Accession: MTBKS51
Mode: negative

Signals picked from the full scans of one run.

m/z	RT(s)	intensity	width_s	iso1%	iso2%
102.946	353	2.0e1	4	-	-
116.925	353	5.3e1	6	-	-
521.332	353	2.8e1	10	-	-
134.987	353	6.1e0	5	-	-
146.935	354	1.4e1	4	-	-
123.904	354	9.6e0	6	-	-
125.875	354	2.1e1	6	-	-
178.980	354	1.4e1	3	-	-
162.986	355	7.1e0	10	-	-
114.931	355	8.1e0	8	-	-
451.219	355	5.1e0	3	-	-
851.331	356	3.1e1	3	-	-
519.316	356	4.2e1	3	-	-
178.858	356	5.6e0	3	-	-
127.870	357	1.6e1	11	-	-
173.871	357	8.1e0	7	-	-
117.929	357	1.5e1	9	-	-
571.022	359	3.1e1	3	-	-
518.084	359	2.8e1	4	-	-
591.171	359	2.8e1	5	-	-
532.029	359	2.4e1	4	-	-
172.829	359	2.2e1	8	-	-
1000.263	359	1.1e1	5	-	-
580.984	359	1.1e1	2	-	-
953.220	360	5.4e1	5	49	42
1006.131	360	5.1e1	5	-	-
547.033	360	5.0e1	7	-	-
529.018	360	5.0e1	5	-	-
991.191	360	2.5e1	4	-	-
226.875	360	2.1e1	3	-	-
998.255	360	1.4e1	4	-	-
482.154	360	5.8e0	4	-	-
152.895	360	2.2e1	5	-	-
574.017	360	1.8e1	4	-	-
168.834	360	1.5e1	4	-	-
971.189	360	1.4e1	5	-	-
186.858	360	1.1e1	6	-	-
693.942	360	1.0e1	4	-	-
162.986	360	7.1e0	10	-	-
571.031	361	3.3e1	5	-	-
170.834	361	2.8e1	17	-	-
970.207	361	1.0e1	3	-	-
573.031	361	2.5e1	4	-	-
549.033	361	1.3e1	4	-	-
344.903	361	7.1e0	5	-	-
1022.114	362	2.1e1	5	-	-
449.055	362	1.4e1	5	-	-
609.975	362	9.6e0	5	-	-
428.106	362	3.7e1	7	-	-
353.103	362	2.8e1	2	-	-
565.002	362	2.5e1	5	-	-
481.107	362	2.1e1	4	-	-
498.099	362	1.4e1	3	-	-
594.028	362	1.0e1	4	-	-
206.969	362	9.1e0	8	-	-
117.924	362	8.2e0	3	-	-
448.052	362	7.1e0	4	-	-
162.837	363	8.1e0	5	-	-
591.166	363	4.8e1	7	-	-
146.938	363	1.8e1	4	-	-
564.305	364	3.0e0	4	-	-
137.008	364	4.1e1	25	-	-
430.118	364	2.0e1	5	-	-
619.317	364	1.2e1	4	-	-
103.919	365	1.4e1	8	-	-
173.868	365	1.2e1	3	-	-
429.177	366	1.6e1	4	-	-
225.108	366	1.2e1	7	-	-
225.112	367	1.7e1	6	-	-
100.932	367	1.5e1	7	-	-
561.325	367	8.1e0	5	-	-
229.013	367	7.1e0	4	-	-
114.937	367	7.1e0	5	-	-
134.894	367	6.6e0	5	-	-
103.923	367	1.6e1	3	-	-
161.864	368	7.1e0	5	-	-
122.889	368	5.1e0	4	-	-
127.872	368	1.8e1	4	-	-
521.333	369	1.7e1	3	-	-
641.106	369	1.0e1	4	-	-
136.908	369	7.5e0	4	-	-
183.011	369	1.8e1	4	-	-
117.930	370	1.5e1	6	-	-
641.117	370	9.1e0	4	-	-
134.985	370	9.1e0	3	-	-
170.830	371	2.5e1	2	-	-
127.865	371	1.2e1	4	-	-
174.881	371	9.1e0	4	-	-
218.864	371	8.1e0	6	-	-
821.313	371	2.9e1	3	-	-
162.980	371	1.3e1	4	-	-
178.981	371	8.1e0	8	-	-
146.940	372	1.2e1	4	-	-
205.841	372	4.6e0	3	-	-
151.917	372	4.1e0	7	-	-
789.253	373	1.3e1	6	-	-
521.320	373	1.9e1	7	-	-
112.984	373	5.1e0	3	-	-
102.948	374	2.6e1	8	-	-
427.157	374	4.1e0	5	-	-
